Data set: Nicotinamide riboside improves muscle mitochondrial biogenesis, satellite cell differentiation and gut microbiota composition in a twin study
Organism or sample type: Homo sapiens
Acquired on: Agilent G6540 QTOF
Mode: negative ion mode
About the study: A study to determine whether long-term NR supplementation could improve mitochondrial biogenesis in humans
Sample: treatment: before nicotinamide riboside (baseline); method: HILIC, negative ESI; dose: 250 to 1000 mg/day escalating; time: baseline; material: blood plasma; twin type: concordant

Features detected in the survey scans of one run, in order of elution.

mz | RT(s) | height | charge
454.998 | 204 | 1.2e3 | -
436.992 | 204 | 1.2e3 | -
456.995 | 204 | 1.1e3 | -
550.999 | 204 | 1.1e3 | -
366.997 | 204 | 1.1e3 | -
484.996 | 204 | 1.1e3 | -
332.996 | 204 | 1.1e3 | -
294.988 | 204 | 1.1e3 | -
665.000 | 204 | 1.1e3 | -
372.998 | 204 | 1.0e3 | -
336.991 | 204 | 1.0e3 | -
162.840 | 204 | 9.7e2 | -
657.003 | 204 | 9.2e2 | -
423.003 | 204 | 9.2e2 | -
742.999 | 204 | 9.2e2 | -
527.001 | 204 | 9.1e2 | -
404.994 | 204 | 8.7e2 | -
222.985 | 204 | 8.5e2 | -
399.002 | 204 | 8.2e2 | -
546.999 | 205 | 1.2e3 | -
426.989 | 205 | 1.2e3 | -
693.004 | 205 | 1.1e3 | -
414.998 | 205 | 1.1e3 | -
574.999 | 205 | 1.1e3 | -
284.999 | 205 | 1.0e3 | -
697.003 | 205 | 1.0e3 | -
306.998 | 205 | 1.0e3 | -
686.999 | 205 | 1.0e3 | -
386.994 | 205 | 1.0e3 | -
352.992 | 205 | 9.9e2 | -
344.991 | 205 | 9.9e2 | -
1008.073 | 205 | 9.7e2 | -
699.001 | 205 | 9.3e2 | -
511.000 | 205 | 9.3e2 | -
594.997 | 205 | 9.2e2 | -
540.993 | 205 | 9.1e2 | -
476.989 | 205 | 8.8e2 | -
773.004 | 205 | 8.8e2 | -
741.005 | 205 | 8.7e2 | -
312.994 | 205 | 8.6e2 | -
737.004 | 205 | 8.3e2 | -
242.989 | 205 | 8.1e2 | -
709.001 | 205 | 8.1e2 | -
384.994 | 205 | 1.2e3 | -
472.997 | 205 | 1.2e3 | -
488.997 | 205 | 1.2e3 | -
314.994 | 205 | 1.2e3 | -
432.997 | 205 | 1.1e3 | -
402.993 | 205 | 1.1e3 | -
570.994 | 205 | 1.1e3 | -
531.002 | 205 | 1.1e3 | -
412.996 | 205 | 1.1e3 | -
647.005 | 205 | 1.1e3 | -
494.994 | 205 | 1.0e3 | -
618.995 | 205 | 1.0e3 | -
632.999 | 205 | 1.0e3 | -
706.355 | 205 | 1.0e3 | -
679.001 | 205 | 9.9e2 | -
705.001 | 205 | 9.9e2 | -
611.000 | 205 | 9.6e2 | -
631.004 | 205 | 9.3e2 | -
614.996 | 205 | 9.3e2 | -
502.999 | 205 | 9.3e2 | -
601.004 | 205 | 9.1e2 | -
380.990 | 205 | 9.0e2 | -
761.002 | 205 | 8.6e2 | -
554.999 | 206 | 1.2e3 | -
634.994 | 206 | 1.1e3 | -
226.995 | 206 | 1.1e3 | -
542.997 | 206 | 1.1e3 | -
749.003 | 206 | 1.0e3 | -
392.994 | 206 | 1.0e3 | -
544.996 | 206 | 1.0e3 | -
629.000 | 206 | 1.0e3 | -
619.005 | 206 | 1.0e3 | -
588.998 | 206 | 9.6e2 | -
695.001 | 206 | 9.3e2 | -
753.003 | 206 | 9.3e2 | -
646.995 | 206 | 9.2e2 | -
701.004 | 206 | 9.1e2 | -
715.006 | 206 | 9.0e2 | -
340.997 | 206 | 8.9e2 | -
820.999 | 206 | 8.9e2 | -
833.015 | 206 | 8.2e2 | -
406.994 | 206 | 1.3e3 | -
244.987 | 206 | 1.2e3 | -
324.993 | 206 | 1.2e3 | -
538.996 | 206 | 1.1e3 | -
320.997 | 206 | 1.1e3 | -
558.488 | 206 | 1.1e3 | 2
364.989 | 206 | 9.7e2 | -
460.998 | 206 | 9.4e2 | -
659.006 | 206 | 9.2e2 | -
286.988 | 206 | 9.0e2 | -
316.995 | 206 | 8.6e2 | -
430.998 | 207 | 1.3e3 | -
562.996 | 207 | 1.1e3 | -
466.999 | 207 | 1.1e3 | -
654.999 | 207 | 1.1e3 | -
508.998 | 207 | 1.0e3 | -
583.001 | 207 | 1.0e3 | -
410.992 | 207 | 1.0e3 | -
707.002 | 207 | 1.0e3 | -
579.000 | 207 | 9.9e2 | -
520.999 | 207 | 9.8e2 | -
256.988 | 207 | 9.3e2 | -
801.002 | 207 | 9.2e2 | -
684.997 | 207 | 9.2e2 | -
845.006 | 207 | 9.1e2 | -
552.999 | 207 | 9.0e2 | -
795.009 | 207 | 8.7e2 | -
714.997 | 207 | 8.5e2 | -
851.007 | 207 | 8.3e2 | -
637.002 | 208 | 1.1e3 | -
630.999 | 208 | 1.1e3 | -
534.997 | 208 | 1.0e3 | -
418.996 | 208 | 1.0e3 | -
410.996 | 208 | 9.8e2 | -
718.998 | 208 | 8.9e2 | -
230.986 | 208 | 8.6e2 | -
630.425 | 208 | 8.5e2 | -
805.011 | 208 | 8.5e2 | -
674.998 | 208 | 8.3e2 | -
346.996 | 208 | 1.1e3 | -
382.996 | 208 | 1.1e3 | -
587.001 | 208 | 1.1e3 | -
758.999 | 208 | 9.3e2 | -
717.001 | 208 | 9.3e2 | -
811.011 | 208 | 8.7e2 | -
404.990 | 208 | 8.1e2 | -
333.000 | 209 | 1.3e3 | -
342.991 | 209 | 1.2e3 | -
518.995 | 209 | 1.2e3 | -
498.998 | 209 | 1.2e3 | -
532.996 | 209 | 1.1e3 | -
745.001 | 209 | 1.1e3 | -
689.002 | 209 | 1.1e3 | -
354.992 | 209 | 1.0e3 | -
729.005 | 209 | 9.5e2 | -
571.004 | 209 | 9.3e2 | -
284.996 | 209 | 9.0e2 | -
644.999 | 209 | 8.4e2 | -
516.995 | 210 | 1.2e3 | -
314.989 | 210 | 1.1e3 | -
584.999 | 210 | 1.1e3 | -
529.002 | 210 | 1.1e3 | -
557.002 | 210 | 1.1e3 | -
564.998 | 210 | 1.1e3 | -
580.998 | 210 | 1.1e3 | -
524.993 | 210 | 9.8e2 | -
739.006 | 210 | 9.4e2 | -
497.001 | 210 | 9.3e2 | -
294.989 | 210 | 8.7e2 | -
661.008 | 210 | 8.7e2 | -
545.002 | 210 | 8.1e2 | -
374.989 | 211 | 1.2e3 | -
590.996 | 211 | 1.1e3 | -
398.996 | 211 | 1.0e3 | -
338.994 | 211 | 9.3e2 | -
352.988 | 211 | 9.2e2 | -
424.992 | 211 | 8.7e2 | -
620.999 | 211 | 8.7e2 | -
282.994 | 211 | 8.6e2 | -
658.996 | 211 | 1.1e3 | -
366.999 | 211 | 1.1e3 | -
638.998 | 211 | 9.2e2 | -
702.999 | 211 | 8.6e2 | -
322.995 | 212 | 1.1e3 | -
432.996 | 212 | 1.1e3 | -
438.996 | 212 | 1.0e3 | -
444.996 | 212 | 1.0e3 | -
476.996 | 212 | 1.0e3 | -
386.991 | 212 | 1.0e3 | -
360.992 | 212 | 1.0e3 | -
440.991 | 212 | 9.6e2 | -
672.998 | 212 | 9.4e2 | -
786.998 | 212 | 8.8e2 | -
713.007 | 212 | 8.6e2 | -
448.995 | 213 | 1.1e3 | -
442.996 | 213 | 1.0e3 | -
496.993 | 213 | 9.6e2 | -
341.001 | 213 | 9.3e2 | -
396.994 | 214 | 1.3e3 | -
424.989 | 214 | 1.1e3 | -
640.997 | 214 | 9.6e2 | -
755.001 | 214 | 8.7e2 | -
514.997 | 214 | 1.2e3 | -
566.997 | 214 | 1.0e3 | -
380.994 | 214 | 9.2e2 | -
769.003 | 214 | 9.1e2 | -
599.000 | 214 | 8.5e2 | -
436.992 | 215 | 1.2e3 | -
378.996 | 215 | 1.1e3 | -
292.990 | 215 | 1.1e3 | -
402.998 | 215 | 9.6e2 | -
781.007 | 215 | 8.3e2 | -
829.009 | 215 | 8.2e2 | -
751.009 | 215 | 8.1e2 | -
520.993 | 216 | 1.0e3 | -
594.993 | 216 | 1.0e3 | -
616.996 | 216 | 9.1e2 | -
464.998 | 216 | 1.2e3 | -
647.003 | 216 | 9.2e2 | -
831.003 | 216 | 8.5e2 | -
666.997 | 216 | 8.4e2 | -
741.002 | 216 | 8.4e2 | -
420.994 | 216 | 8.4e2 | -
536.995 | 217 | 8.8e2 | -
595.004 | 217 | 8.7e2 | -
492.994 | 217 | 8.2e2 | -
348.996 | 217 | 1.1e3 | -
652.999 | 217 | 1.1e3 | -
450.994 | 217 | 9.7e2 | -
424.996 | 217 | 9.5e2 | -
320.995 | 217 | 8.8e2 | -
516.994 | 218 | 1.0e3 | -
429.000 | 218 | 1.0e3 | -
392.989 | 218 | 9.0e2 | -
553.001 | 218 | 8.3e2 | -
420.998 | 219 | 1.2e3 | -
943.009 | 219 | 1.0e3 | -
508.991 | 219 | 8.7e2 | -
284.999 | 219 | 8.5e2 | -
446.994 | 220 | 1.0e3 | -
538.990 | 220 | 1.0e3 | -
551.000 | 220 | 9.8e2 | -
627.001 | 220 | 9.7e2 | -
334.988 | 220 | 9.2e2 | -
494.990 | 220 | 8.9e2 | -
556.998 | 220 | 8.7e2 | -
591.004 | 220 | 8.4e2 | -
658.996 | 220 | 8.3e2 | -
861.004 | 220 | 8.1e2 | -
537.003 | 221 | 1.0e3 | -
344.988 | 221 | 9.9e2 | -
621.003 | 221 | 9.3e2 | -
735.000 | 221 | 9.2e2 | -
733.010 | 221 | 8.9e2 | -
312.993 | 221 | 8.7e2 | -
456.996 | 221 | 1.2e3 | -
444.997 | 221 | 9.4e2 | -
643.004 | 222 | 1.2e3 | -
526.992 | 222 | 1.1e3 | -
486.992 | 222 | 1.0e3 | -
634.998 | 222 | 1.0e3 | -
418.999 | 222 | 9.6e2 | -
695.002 | 222 | 8.7e2 | -
520.995 | 222 | 1.0e3 | -
516.999 | 222 | 9.8e2 | -
316.991 | 222 | 9.7e2 | -
366.995 | 222 | 9.5e2 | -
847.006 | 222 | 9.3e2 | -
703.009 | 222 | 8.7e2 | -
308.995 | 223 | 1.2e3 | -
623.002 | 223 | 1.1e3 | -
669.000 | 223 | 1.1e3 | -
448.999 | 223 | 9.3e2 | -
518.987 | 223 | 8.7e2 | -
577.003 | 223 | 8.5e2 | -
676.999 | 223 | 8.2e2 | -
544.993 | 224 | 9.6e2 | -
230.988 | 224 | 9.4e2 | -
274.995 | 224 | 9.2e2 | -
617.001 | 224 | 8.6e2 | -
857.007 | 224 | 8.6e2 | -
340.999 | 224 | 1.1e3 | -
648.999 | 224 | 1.0e3 | -
486.989 | 224 | 1.0e3 | -
513.001 | 224 | 9.8e2 | -
607.002 | 224 | 8.2e2 | -
563.002 | 225 | 1.1e3 | -
296.997 | 225 | 1.1e3 | -
436.995 | 225 | 1.0e3 | -
416.992 | 225 | 9.9e2 | -
455.004 | 225 | 9.5e2 | -
396.991 | 225 | 9.5e2 | -
346.996 | 225 | 1.3e3 | -
587.006 | 225 | 1.2e3 | -
388.994 | 225 | 1.2e3 | -
465.001 | 225 | 1.1e3 | -
386.989 | 225 | 1.0e3 | -
667.001 | 225 | 9.9e2 | -
671.005 | 225 | 8.8e2 | -
250.992 | 225 | 8.2e2 | -
186.103 | 226 | 1.2e3 | -
468.998 | 226 | 1.1e3 | -
506.994 | 226 | 1.1e3 | -
458.994 | 226 | 1.1e3 | -
661.006 | 226 | 8.7e2 | -
571.001 | 226 | 8.7e2 | -
256.988 | 227 | 1.2e3 | -
476.992 | 227 | 1.1e3 | -
601.000 | 227 | 9.7e2 | -
280.986 | 227 | 8.6e2 | -
348.993 | 227 | 8.5e2 | -
670.999 | 227 | 8.5e2 | -
456.990 | 227 | 1.1e3 | -
486.996 | 227 | 1.1e3 | -
548.998 | 227 | 1.0e3 | -
478.999 | 227 | 9.6e2 | -
663.002 | 227 | 8.1e2 | -
466.993 | 228 | 9.9e2 | -
725.001 | 228 | 8.6e2 | -
597.000 | 228 | 1.2e3 | -
414.999 | 228 | 1.2e3 | -
344.990 | 228 | 1.0e3 | -
681.000 | 228 | 9.7e2 | -
236.981 | 228 | 9.3e2 | -
298.995 | 228 | 9.1e2 | -
528.996 | 228 | 9.1e2 | -
460.993 | 228 | 8.9e2 | -
274.991 | 228 | 8.2e2 | -
392.997 | 228 | 8.1e2 | -
432.996 | 229 | 1.2e3 | -
634.991 | 229 | 9.9e2 | -
559.001 | 229 | 9.5e2 | -
322.993 | 229 | 9.1e2 | -
520.997 | 229 | 8.9e2 | -
512.993 | 229 | 8.3e2 | -
861.003 | 229 | 8.1e2 | -
332.997 | 230 | 1.2e3 | -
462.993 | 230 | 1.1e3 | -
300.993 | 230 | 1.1e3 | -
426.994 | 230 | 1.0e3 | -
455.000 | 230 | 1.0e3 | -
366.990 | 230 | 9.9e2 | -
450.993 | 230 | 9.6e2 | -
508.998 | 230 | 9.4e2 | -
1034.001 | 230 | 9.0e2 | -
582.995 | 230 | 8.9e2 | -
613.007 | 230 | 8.6e2 | -
340.994 | 230 | 1.1e3 | -
629.002 | 230 | 1.0e3 | -
444.991 | 230 | 9.9e2 | -
644.997 | 230 | 9.7e2 | -
616.994 | 230 | 9.3e2 | -
410.998 | 230 | 8.6e2 | -
354.990 | 231 | 1.2e3 | -
344.982 | 231 | 1.2e3 | -
573.001 | 231 | 9.8e2 | -
591.001 | 231 | 8.8e2 | -
259.000 | 231 | 8.8e2 | -
600.993 | 231 | 8.5e2 | -
342.988 | 231 | 8.2e2 | -
651.004 | 232 | 1.1e3 | -
673.003 | 232 | 1.1e3 | -
538.998 | 232 | 1.0e3 | -
230.986 | 232 | 9.1e2 | -
490.996 | 232 | 1.3e3 | -
416.997 | 232 | 1.2e3 | -
306.998 | 232 | 1.1e3 | -
386.995 | 232 | 1.0e3 | -
388.992 | 232 | 9.9e2 | -
494.994 | 232 | 9.6e2 | -
588.994 | 232 | 9.3e2 | -
526.991 | 232 | 9.3e2 | -
715.004 | 232 | 9.3e2 | -
364.994 | 232 | 9.3e2 | -
677.004 | 232 | 8.8e2 | -
284.994 | 232 | 8.7e2 | -
304.991 | 232 | 8.2e2 | -
568.996 | 233 | 1.2e3 | -
226.995 | 233 | 1.1e3 | -
424.997 | 233 | 1.1e3 | -
598.994 | 233 | 9.6e2 | -
711.008 | 233 | 8.3e2 | -
452.998 | 233 | 1.3e3 | -
370.997 | 233 | 1.2e3 | -
340.999 | 233 | 1.1e3 | -
602.998 | 233 | 9.8e2 | -
668.997 | 233 | 8.7e2 | -
464.995 | 233 | 8.3e2 | -
356.995 | 234 | 1.2e3 | -
572.997 | 234 | 1.1e3 | -
384.992 | 234 | 1.0e3 | -
468.992 | 234 | 9.7e2 | -
761.005 | 234 | 9.0e2 | -
601.006 | 234 | 8.1e2 | -
626.998 | 235 | 9.5e2 | -
360.992 | 235 | 9.3e2 | -
420.995 | 235 | 9.2e2 | -
272.994 | 235 | 9.2e2 | -
278.993 | 235 | 9.0e2 | -
709.005 | 235 | 8.3e2 | -
368.991 | 235 | 1.3e3 | -
500.993 | 235 | 1.2e3 | -
423.000 | 235 | 1.1e3 | -
519.002 | 235 | 9.4e2 | -
685.001 | 235 | 8.9e2 | -
442.989 | 235 | 8.5e2 | -
350.996 | 236 | 1.2e3 | -
302.990 | 236 | 1.1e3 | -
262.993 | 236 | 1.1e3 | -
448.992 | 236 | 1.0e3 | -
544.996 | 236 | 9.0e2 | -
937.003 | 236 | 8.9e2 | -
378.998 | 237 | 9.7e2 | -
580.990 | 237 | 9.6e2 | -
428.993 | 237 | 9.4e2 | -
330.978 | 237 | 9.2e2 | -
